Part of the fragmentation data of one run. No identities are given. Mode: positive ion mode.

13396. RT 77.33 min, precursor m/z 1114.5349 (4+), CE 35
Ion m/z  INTENSITY
1076.415  17
1080.557  100
1081.641  19
1125.893  31
1189.923  41
1190.911  27
1248.055  21
1280.635  42
1281.573  16
1384.804  26
1390.692  18
1393.288  18
1514.535  17
1539.555  19
1594.953  30
1610.638  16
1646.182  15
1696.686  20

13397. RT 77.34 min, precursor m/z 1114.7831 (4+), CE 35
Ion m/z  INTENSITY
1043.633  25
1075.749  15
1076.357  23
1080.395  100
1280.988  33
1325.762  46
1341.232  27
1342.069  19
1372.695  25
1381.696  21
1390.935  90
1392.553  17
1429.417  27
1430.276  24
1440.462  41
1503.733  28
1646.704  25
1754.072  23

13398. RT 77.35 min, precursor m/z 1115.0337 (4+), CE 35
Ion m/z  INTENSITY
1039.006  24
1043.687  21
1068.923  30
1076.232  37
1077.372  23
1080.579  100
1081.299  35
1163.686  36
1190.959  31
1219.030  20
1248.421  39
1391.136  99
1391.965  34
1440.640  64
1612.004  26
1696.838  24
1697.567  29
1753.707  20

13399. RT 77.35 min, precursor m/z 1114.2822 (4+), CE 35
Ion m/z  INTENSITY
478.859  15
479.501  15
565.751  39
577.127  36
707.255  20
932.109  23
951.513  21
1042.863  20
1080.533  59
1095.335  17
1190.170  27
1247.570  63
1280.948  22
1325.697  29
1392.396  22
1433.864  26
1610.317  100
1753.009  51

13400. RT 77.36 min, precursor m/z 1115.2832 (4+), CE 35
Ion m/z  INTENSITY
1007.708  30
1039.704  29
1044.057  33
1076.614  100
1080.782  73
1081.694  35
1164.637  20
1191.656  28
1213.594  52
1219.149  23
1242.912  19
1249.065  26
1281.801  27
1325.941  23
1391.701  81
1440.838  53
1441.678  22
1754.945  42

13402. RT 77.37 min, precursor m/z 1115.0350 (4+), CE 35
Ion m/z  INTENSITY
1039.279  16
1043.532  18
1076.169  75
1080.790  100
1125.904  16
1190.829  19
1219.045  16
1248.626  28
1275.306  13
1341.770  34
1385.533  31
1391.230  81
1421.199  14
1429.782  22
1440.568  30
1504.390  21
1647.004  13
1754.137  23

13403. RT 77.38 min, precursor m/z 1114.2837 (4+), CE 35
Ion m/z  INTENSITY
747.250  16
831.634  20
851.613  18
947.301  14
973.104  56
1067.281  18
1080.172  100
1162.876  25
1168.965  14
1189.676  23
1247.854  33
1317.724  36
1371.747  20
1384.579  28
1390.106  66
1391.271  50
1413.289  14
1752.889  36

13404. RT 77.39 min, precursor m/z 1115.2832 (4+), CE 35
Ion m/z  INTENSITY
1039.356  19
1043.979  11
1076.419  52
1077.360  19
1080.885  100
1163.979  14
1191.694  14
1243.042  18
1248.834  10
1281.470  30
1336.383  15
1385.413  19
1391.529  46
1431.047  14
1440.693  13
1595.332  9
1611.957  9
1647.223  13

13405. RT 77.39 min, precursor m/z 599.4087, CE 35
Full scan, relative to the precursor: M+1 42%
Ion m/z  INTENSITY
183.131  5
203.053  14
207.125  6
211.208  6
221.100  100
247.195  11
281.326  6
299.235  18
365.239  8
391.329  35
419.353  13
427.423  18
441.386  8
507.394  43
525.260  6
543.406  6
563.441  10
581.418  44

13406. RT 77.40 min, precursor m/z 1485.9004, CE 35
Ion m/z  INTENSITY
647.040  5
1098.231  8
1171.564  7
1213.485  8
1287.740  9
1310.144  7
1341.640  9
1372.321  8
1373.460  11
1390.862  92
1424.992  8
1429.491  31
1430.232  15
1433.872  6
1434.575  7
1440.184  100
1441.380  7
1463.511  9

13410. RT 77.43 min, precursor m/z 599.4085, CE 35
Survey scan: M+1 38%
Ion m/z  INTENSITY
181.174  6
203.212  13
207.142  6
209.172  7
211.120  8
221.076  100
247.182  10
299.272  14
365.350  8
373.286  6
391.284  36
419.283  12
427.277  19
453.353  5
507.326  39
543.312  6
563.468  8
581.474  44

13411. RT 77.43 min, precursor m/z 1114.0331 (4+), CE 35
Ion m/z  INTENSITY
1039.525  18
1043.900  25
1076.658  51
1079.304  19
1080.982  87
1164.189  24
1191.295  23
1232.495  16
1248.871  21
1281.690  34
1320.253  19
1326.186  28
1342.447  43
1391.468  100
1392.185  19
1441.083  85
1611.803  25
1647.551  21

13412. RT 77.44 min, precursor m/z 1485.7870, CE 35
Ion m/z  INTENSITY
664.527  22
812.010  9
1020.434  14
1173.220  15
1278.319  12
1315.913  12
1342.381  12
1389.552  31
1390.826  79
1393.138  19
1398.450  9
1426.893  9
1428.204  13
1429.104  18
1430.179  23
1439.553  15
1440.188  100
1441.195  16

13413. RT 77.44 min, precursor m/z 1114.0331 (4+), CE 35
Ion m/z  INTENSITY
391.077  17
659.839  33
863.099  10
946.499  49
1043.184  96
1075.813  65
1080.469  32
1094.254  100
1095.313  48
1172.320  45
1216.606  30
1247.742  14
1257.849  27
1390.390  37
1588.975  51
1611.228  75
1845.837  16
1846.475  31

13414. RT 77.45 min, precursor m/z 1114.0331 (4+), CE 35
Ion m/z  INTENSITY
479.050  12
664.893  13
1076.606  28
1081.275  92
1191.516  22
1214.253  16
1281.804  23
1386.287  34
1391.778  100
1392.574  18
1430.868  13
1516.009  13
1545.463  23
1554.987  11
1590.173  11
1647.831  25
1755.047  59
1873.629  18

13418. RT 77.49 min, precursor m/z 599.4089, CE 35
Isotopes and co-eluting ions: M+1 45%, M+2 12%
Ion m/z  INTENSITY
203.183  10
207.202  5
211.071  6
221.137  100
247.185  10
299.252  14
347.343  5
365.350  8
373.238  8
391.378  36
401.359  5
419.433  11
427.327  21
453.305  6
507.352  40
525.439  6
563.509  10
581.419  41

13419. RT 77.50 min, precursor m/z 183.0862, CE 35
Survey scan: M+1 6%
Ion m/z  INTENSITY
68.934  4
111.027  3
128.940  11
141.885  5
146.980  64
165.039  100

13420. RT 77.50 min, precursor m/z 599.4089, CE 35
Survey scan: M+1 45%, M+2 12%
Ion m/z  INTENSITY
203.215  18
211.147  8
221.054  100
222.171  59
248.202  9
299.218  12
300.255  12
391.280  18
392.314  53
420.340  19
428.407  15
454.289  8
508.162  57
508.839  11
526.473  13
544.393  8
564.366  15
582.345  79

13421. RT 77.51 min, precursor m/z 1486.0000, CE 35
Ion m/z  INTENSITY
595.147  5
647.345  5
813.271  4
844.996  5
947.578  4
1165.516  8
1298.248  5
1314.183  4
1341.287  4
1372.975  12
1390.998  45
1391.759  7
1394.302  7
1429.925  25
1430.695  4
1431.316  12
1434.411  8
1440.224  100

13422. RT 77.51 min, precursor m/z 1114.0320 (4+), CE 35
Ion m/z  INTENSITY
573.610  22
577.490  12
735.491  23
798.247  10
886.911  47
907.508  23
961.559  12
997.441  30
1075.936  21
1148.991  18
1278.824  23
1319.007  91
1372.491  26
1428.842  41
1503.230  17
1646.220  100
1658.047  22

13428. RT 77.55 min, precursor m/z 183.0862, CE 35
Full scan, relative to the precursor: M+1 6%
Ion m/z  INTENSITY
68.979  4
99.020  3
111.047  3
128.902  12
141.958  5
146.991  64
164.988  100

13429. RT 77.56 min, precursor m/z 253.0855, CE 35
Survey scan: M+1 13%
Ion m/z  INTENSITY
123.083  3
128.917  12
151.022  100
167.030  5
169.042  3
178.998  5
196.984  11
206.995  4
217.243  5
225.126  12
235.032  20
237.951  18

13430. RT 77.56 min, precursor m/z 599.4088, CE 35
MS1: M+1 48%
Ion m/z  INTENSITY
203.197  15
221.092  100
222.204  63
247.061  10
299.193  11
300.375  9
366.430  19
391.339  15
392.381  36
420.320  16
427.326  10
428.282  21
507.616  20
508.485  50
526.245  7
544.359  8
564.396  12
582.402  71

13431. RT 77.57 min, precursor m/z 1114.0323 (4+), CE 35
Ion m/z  INTENSITY
457.449  24
516.574  15
520.020  19
711.529  16
778.478  28
872.313  19
938.599  27
979.151  27
1001.567  16
1068.456  33
1079.791  100
1096.196  11
1130.339  43
1131.021  13
1390.252  89
1429.885  56
1696.149  34
1697.204  23

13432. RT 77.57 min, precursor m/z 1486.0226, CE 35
Ion m/z  INTENSITY
642.233  8
803.323  10
1169.606  7
1172.811  7
1372.741  10
1375.424  8
1382.196  11
1387.035  7
1390.748  62
1391.687  21
1422.078  7
1429.146  14
1430.058  31
1434.087  24
1439.899  22
1440.577  100
1443.016  6
1462.997  8

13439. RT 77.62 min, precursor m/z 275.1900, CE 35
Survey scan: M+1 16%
Ion m/z  INTENSITY
144.999  100
163.056  67
257.186  33

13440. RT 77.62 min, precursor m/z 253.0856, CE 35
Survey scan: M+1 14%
Ion m/z  INTENSITY
128.943  10
150.967  100
151.941  3
167.033  3
179.031  4
185.128  4
194.984  3
197.062  8
207.196  5
217.074  4
225.273  13
235.194  15
238.088  17

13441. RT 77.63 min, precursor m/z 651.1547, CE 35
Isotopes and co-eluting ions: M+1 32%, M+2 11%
Ion m/z  INTENSITY
271.078  100
433.128  6
475.123  4
519.058  53
565.139  5

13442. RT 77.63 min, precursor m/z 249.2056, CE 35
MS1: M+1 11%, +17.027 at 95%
Ion m/z  INTENSITY
100.902  5
114.896  34
116.966  12
172.917  100
174.870  7
203.093  3
231.027  21

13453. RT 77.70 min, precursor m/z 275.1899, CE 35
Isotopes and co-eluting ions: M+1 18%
Ion m/z  INTENSITY
144.992  100
162.953  70
257.109  34

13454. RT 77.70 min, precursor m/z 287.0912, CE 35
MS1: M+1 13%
Ion m/z  INTENSITY
201.006  3
202.970  100

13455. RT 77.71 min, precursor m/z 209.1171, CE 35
Ion m/z  INTENSITY
168.028  37
177.018  7
181.098  12
194.019  100

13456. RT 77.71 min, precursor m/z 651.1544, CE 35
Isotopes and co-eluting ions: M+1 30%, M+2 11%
Ion m/z  INTENSITY
271.123  100
433.229  5
519.054  66
565.122  6

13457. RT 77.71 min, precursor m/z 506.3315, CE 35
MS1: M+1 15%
Ion m/z  INTENSITY
235.073  21
253.032  21
301.724  44
305.113  14
307.270  14
313.160  34
319.166  16
327.038  39
352.659  15
387.281  14
406.030  13
428.999  11
449.860  13
459.956  20
462.495  48
471.265  95
487.450  27
488.390  100

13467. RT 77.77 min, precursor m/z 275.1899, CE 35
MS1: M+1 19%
Ion m/z  INTENSITY
144.989  100
162.952  70
257.148  33

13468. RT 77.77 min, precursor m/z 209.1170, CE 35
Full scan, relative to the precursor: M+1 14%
Ion m/z  INTENSITY
168.017  43
177.062  7
181.063  13
194.041  100

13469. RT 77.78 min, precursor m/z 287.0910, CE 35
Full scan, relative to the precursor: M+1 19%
Ion m/z  INTENSITY
200.978  3
202.961  100

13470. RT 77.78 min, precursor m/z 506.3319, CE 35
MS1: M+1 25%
Ion m/z  INTENSITY
195.097  8
298.121  8
302.210  30
309.144  12
326.650  36
327.281  38
366.759  7
383.250  6
407.444  8
432.169  13
446.946  14
448.276  13
459.938  11
471.158  100
474.105  8
488.241  94
488.940  39
491.102  8

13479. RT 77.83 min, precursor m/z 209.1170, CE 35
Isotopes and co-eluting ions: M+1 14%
Ion m/z  INTENSITY
167.997  37
177.040  7
181.053  11
194.073  100

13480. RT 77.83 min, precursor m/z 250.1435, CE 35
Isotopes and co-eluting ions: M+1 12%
Ion m/z  INTENSITY
95.961  16
108.980  17
115.140  46
116.839  16
120.972  18
125.042  29
166.128  17
168.152  21
179.871  100
204.225  53
205.760  65
208.061  93
214.230  16
220.146  51
223.172  24
232.113  97
234.179  25
235.193  35

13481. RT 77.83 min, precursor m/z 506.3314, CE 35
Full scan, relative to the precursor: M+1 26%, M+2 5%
Ion m/z  INTENSITY
198.075  8
235.280  9
256.274  19
297.021  14
302.265  14
308.340  15
309.182  20
327.198  56
345.301  8
390.431  18
440.160  12
443.430  10
446.465  10
462.207  14
471.149  100
487.869  20
488.487  35
489.105  32

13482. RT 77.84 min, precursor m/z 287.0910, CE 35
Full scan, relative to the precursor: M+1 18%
Ion m/z  INTENSITY
200.981  3
202.112  6
203.010  100

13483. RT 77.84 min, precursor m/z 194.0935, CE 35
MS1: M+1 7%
Ion m/z  INTENSITY
101.965  4
116.034  13
119.045  4
129.893  9
130.974  8
131.955  6
133.022  46
133.983  16
143.956  15
147.084  34
151.060  4
161.007  27
161.999  31
162.995  91
164.940  70
175.036  4
177.118  7
178.989  100

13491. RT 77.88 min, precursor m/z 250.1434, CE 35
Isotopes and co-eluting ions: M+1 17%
Ion m/z  INTENSITY
134.023  13
135.864  8
140.108  12
145.112  12
164.129  10
165.865  10
173.020  23
174.040  22
180.199  28
187.078  16
190.150  11
204.123  26
208.221  48
209.076  13
220.101  13
232.089  100
234.048  12
235.259  30

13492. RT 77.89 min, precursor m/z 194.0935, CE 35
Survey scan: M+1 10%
Ion m/z  INTENSITY
101.988  4
116.026  12
119.037  3
129.903  8
131.032  8
131.977  5
132.976  45
133.984  17
143.992  13
146.960  35
151.101  4
161.022  28
161.971  34
163.009  100
164.938  68
177.052  7
179.036  97

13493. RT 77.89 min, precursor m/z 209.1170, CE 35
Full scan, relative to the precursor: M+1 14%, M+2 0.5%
Ion m/z  INTENSITY
167.946  33
169.022  71
177.133  4
178.021  11
178.993  5
181.107  11
182.007  27
194.226  16
195.024  100

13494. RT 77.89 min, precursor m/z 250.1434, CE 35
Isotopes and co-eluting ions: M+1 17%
Ion m/z  INTENSITY
123.058  32
132.991  9
149.007  10
153.122  9
175.032  15
176.871  13
179.054  9
181.225  11
188.974  8
191.076  12
195.180  10
205.057  25
206.088  7
208.988  11
218.952  7
223.076  40
230.055  18
233.108  100

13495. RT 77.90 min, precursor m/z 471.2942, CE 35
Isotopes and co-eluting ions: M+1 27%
Ion m/z  INTENSITY
201.095  7
217.158  21
235.141  20
277.234  6
283.320  6
289.187  5
307.230  8
309.318  100
319.282  5
325.291  14
343.273  20
351.236  6
361.282  8
379.267  5
399.237  7
417.341  32
435.328  20
453.215  43

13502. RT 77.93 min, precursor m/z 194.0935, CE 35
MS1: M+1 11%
Ion m/z  INTENSITY
101.996  3
115.969  11
130.016  6
130.922  8
132.025  4
133.013  40
133.965  17
143.963  17
147.022  29
151.083  4
160.986  27
161.998  36
162.994  95
164.889  71
175.006  4
177.161  6
178.969  100

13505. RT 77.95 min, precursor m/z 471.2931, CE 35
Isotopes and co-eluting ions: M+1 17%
Ion m/z  INTENSITY
175.128  5
215.103  6
217.206  24
233.154  7
235.114  21
277.294  7
289.222  5
307.294  6
309.292  100
325.267  9
343.272  14
351.284  6
361.175  6
379.289  7
393.259  6
417.258  31
435.361  25
453.260  44

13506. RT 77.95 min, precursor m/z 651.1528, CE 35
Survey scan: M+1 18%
Ion m/z  INTENSITY
271.031  100
433.109  5
475.139  3
519.076  57
565.152  6

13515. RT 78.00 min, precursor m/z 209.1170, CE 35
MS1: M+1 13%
Ion m/z  INTENSITY
121.999  5
150.074  6
162.981  4
168.016  35
169.026  100
177.014  5
178.083  16
179.080  9
181.071  15
182.110  55
194.013  10
195.073  73

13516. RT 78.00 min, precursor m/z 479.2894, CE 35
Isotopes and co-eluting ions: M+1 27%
Ion m/z  INTENSITY
337.241  100
461.253  5

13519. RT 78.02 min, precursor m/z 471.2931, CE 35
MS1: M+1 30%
Ion m/z  INTENSITY
201.067  5
217.185  21
235.150  15
277.107  6
297.137  7
301.312  5
307.299  9
309.250  100
315.357  8
319.270  7
325.264  15
343.193  19
361.271  13
379.276  7
399.320  8
417.234  41
435.341  30
453.271  43

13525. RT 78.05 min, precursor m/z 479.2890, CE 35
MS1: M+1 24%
Ion m/z  INTENSITY
337.310  100
461.189  4

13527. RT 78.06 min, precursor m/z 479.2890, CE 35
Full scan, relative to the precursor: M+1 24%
Ion m/z  INTENSITY
337.491  18
338.275  100
462.200  5

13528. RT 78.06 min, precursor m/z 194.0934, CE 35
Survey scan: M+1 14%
Ion m/z  INTENSITY
117.056  10
130.976  10
131.992  11
132.951  18
133.993  45
135.032  17
138.079  6
145.037  14
147.035  8
147.997  34
161.981  37
163.025  50
164.036  100
165.055  18
165.962  67
178.086  8
179.220  18
180.018  98

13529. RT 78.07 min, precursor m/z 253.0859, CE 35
Ion m/z  INTENSITY
129.048  14
150.903  100
151.930  4
166.984  5
179.003  6
197.167  5
225.075  8
235.149  13
238.129  21

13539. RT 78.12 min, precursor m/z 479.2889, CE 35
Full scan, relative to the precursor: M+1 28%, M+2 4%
Ion m/z  INTENSITY
337.304  100
461.198  4

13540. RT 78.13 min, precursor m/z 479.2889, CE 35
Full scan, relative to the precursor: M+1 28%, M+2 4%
Ion m/z  INTENSITY
337.438  15
338.327  100
462.328  5

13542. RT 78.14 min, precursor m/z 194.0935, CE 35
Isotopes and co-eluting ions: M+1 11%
Ion m/z  INTENSITY
117.064  11
130.948  9
132.053  8
132.961  18
133.981  46
135.006  18
138.069  6
145.023  16
146.991  8
148.071  34
162.022  32
163.115  48
164.020  91
165.006  17
166.108  63
178.108  8
179.146  13
180.049  100

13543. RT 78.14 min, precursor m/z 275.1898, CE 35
Ion m/z  INTENSITY
144.973  100
162.966  66
257.191  41

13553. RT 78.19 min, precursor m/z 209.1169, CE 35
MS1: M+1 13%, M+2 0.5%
Ion m/z  INTENSITY
168.019  35
177.092  7
181.056  10
194.058  100

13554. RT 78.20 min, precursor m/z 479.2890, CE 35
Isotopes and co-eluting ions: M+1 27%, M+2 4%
Ion m/z  INTENSITY
337.269  11
338.283  100
462.181  4

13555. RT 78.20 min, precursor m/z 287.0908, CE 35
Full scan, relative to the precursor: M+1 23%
Ion m/z  INTENSITY
200.999  4
202.223  7
203.069  100

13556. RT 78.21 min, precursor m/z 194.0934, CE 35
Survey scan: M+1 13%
Ion m/z  INTENSITY
116.967  11
130.989  10
132.036  11
133.033  15
133.981  44
135.047  20
138.077  5
145.082  16
147.014  7
148.011  31
162.045  37
163.061  44
164.008  95
165.045  20
166.069  66
178.095  8
179.140  14
180.040  100

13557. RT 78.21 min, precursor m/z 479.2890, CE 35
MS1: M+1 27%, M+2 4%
Ion m/z  INTENSITY
337.238  26
338.397  24
339.324  100
463.174  7

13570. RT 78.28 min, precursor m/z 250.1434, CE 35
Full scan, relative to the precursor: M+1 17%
Ion m/z  INTENSITY
95.970  23
136.146  27
151.090  15
163.136  8
173.104  9
173.999  17
175.867  10
180.094  37
187.976  24
189.983  10
203.254  8
208.150  19
209.169  27
211.856  11
218.111  31
219.109  17
221.239  8
231.964  100

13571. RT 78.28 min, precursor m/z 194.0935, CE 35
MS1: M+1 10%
Ion m/z  INTENSITY
102.000  4
116.005  10
129.888  9
131.036  8
132.028  5
132.986  44
134.033  18
144.018  13
147.041  33
151.103  4
160.965  25
162.120  36
163.066  90
165.093  68
175.057  4
177.079  6
179.027  100

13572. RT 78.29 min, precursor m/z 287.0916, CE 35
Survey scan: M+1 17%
Ion m/z  INTENSITY
201.062  3
202.160  7
202.969  100

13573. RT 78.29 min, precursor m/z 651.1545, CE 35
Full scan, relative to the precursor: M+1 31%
Ion m/z  INTENSITY
271.177  100
433.103  4
519.075  56
565.077  6

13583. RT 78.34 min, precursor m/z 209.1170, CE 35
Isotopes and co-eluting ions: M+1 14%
Ion m/z  INTENSITY
168.022  39
177.051  7
181.050  12
194.036  100

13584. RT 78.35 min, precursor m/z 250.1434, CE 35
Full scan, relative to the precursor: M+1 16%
Ion m/z  INTENSITY
116.148  11
126.053  9
174.072  27
179.967  12
190.160  22
191.046  29
193.185  14
194.001  14
203.938  38
205.911  13
208.202  47
209.175  9
221.025  15
222.101  79
229.253  63
230.273  30
232.072  100
235.218  32

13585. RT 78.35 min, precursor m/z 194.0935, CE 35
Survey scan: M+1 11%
Ion m/z  INTENSITY
101.991  4
116.041  11
119.024  3
129.892  7
130.995  8
132.044  6
132.976  45
134.015  17
143.981  14
146.992  31
151.111  5
161.037  27
162.008  29
162.986  100
164.947  61
177.105  7
178.972  97

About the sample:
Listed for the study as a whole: Petroselinum crispum, blank sample
Mass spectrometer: LTQ-FT (Thermo Fisher Scientific)
Sample: tissue: shoot; organism: Petroselinum crispum; cultivar: Paramount; treatment: greenhouse grown, 15N labeled
Project: LC-MS analysis of parsley
